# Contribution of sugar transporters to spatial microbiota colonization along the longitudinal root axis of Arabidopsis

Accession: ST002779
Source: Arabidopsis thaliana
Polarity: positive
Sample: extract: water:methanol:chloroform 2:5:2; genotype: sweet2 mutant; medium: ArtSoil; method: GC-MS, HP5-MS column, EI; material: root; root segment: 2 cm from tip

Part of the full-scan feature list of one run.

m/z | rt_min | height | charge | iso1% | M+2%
70.0 | 8.65 | 7.4e3 | - | - | -
217.1 | 8.65 | 6.4e3 | - | - | -
113.0 | 8.65 | 6.2e3 | - | - | -
293.1 | 8.65 | 4.3e3 | - | - | -
138.9 | 8.65 | 2.8e3 | - | - | -
86.0 | 8.65 | 2.2e3 | - | - | -
294.1 | 8.65 | 1.7e3 | - | - | -
263.0 | 8.65 | 1.1e3 | - | - | -
145.0 | 8.65 | 8.4e3 | - | - | -
239.0 | 8.65 | 8.1e3 | 1 | 22 | 27
175.0 | 8.65 | 7.7e3 | - | - | -
120.0 | 8.65 | 7.2e3 | - | - | -
180.0 | 8.65 | 7.0e3 | - | - | -
176.0 | 8.65 | 5.2e3 | - | - | -
90.9 | 8.65 | 4.5e3 | - | - | -
102.0 | 8.65 | 4.5e3 | - | - | -
287.0 | 8.65 | 4.1e3 | 1 | 13 | -
89.9 | 8.65 | 4.0e3 | - | - | -
106.0 | 8.65 | 3.7e3 | - | - | -
159.0 | 8.65 | 3.3e3 | - | - | -
88.0 | 8.65 | 3.2e3 | - | - | -
93.0 | 8.65 | 2.9e3 | - | - | -
143.0 | 8.65 | 2.7e3 | - | - | -
92.0 | 8.65 | 2.7e3 | - | - | -
171.0 | 8.65 | 2.3e3 | - | - | -
108.9 | 8.65 | 2.0e3 | - | - | -
295.1 | 8.65 | 1.7e3 | - | - | -
311.0 | 8.65 | 1.5e3 | - | - | -
81.0 | 8.65 | 1.5e3 | - | - | -
161.9 | 8.65 | 1.3e3 | - | - | -
215.0 | 8.65 | 1.1e3 | - | - | -
161.0 | 8.66 | 5.8e3 | - | - | -
297.0 | 8.66 | 4.7e3 | - | - | -
237.0 | 8.66 | 2.5e3 | - | - | -
373.0 | 8.66 | 2.2e3 | 1 | 35 | 24
387.1 | 8.66 | 2.1e3 | 1 | 42 | 28
252.0 | 8.66 | 1.9e3 | - | - | -
108.0 | 8.66 | 1.8e3 | - | - | -
359.0 | 8.66 | 1.8e3 | 1 | 32 | -
95.0 | 8.66 | 1.5e3 | - | - | -
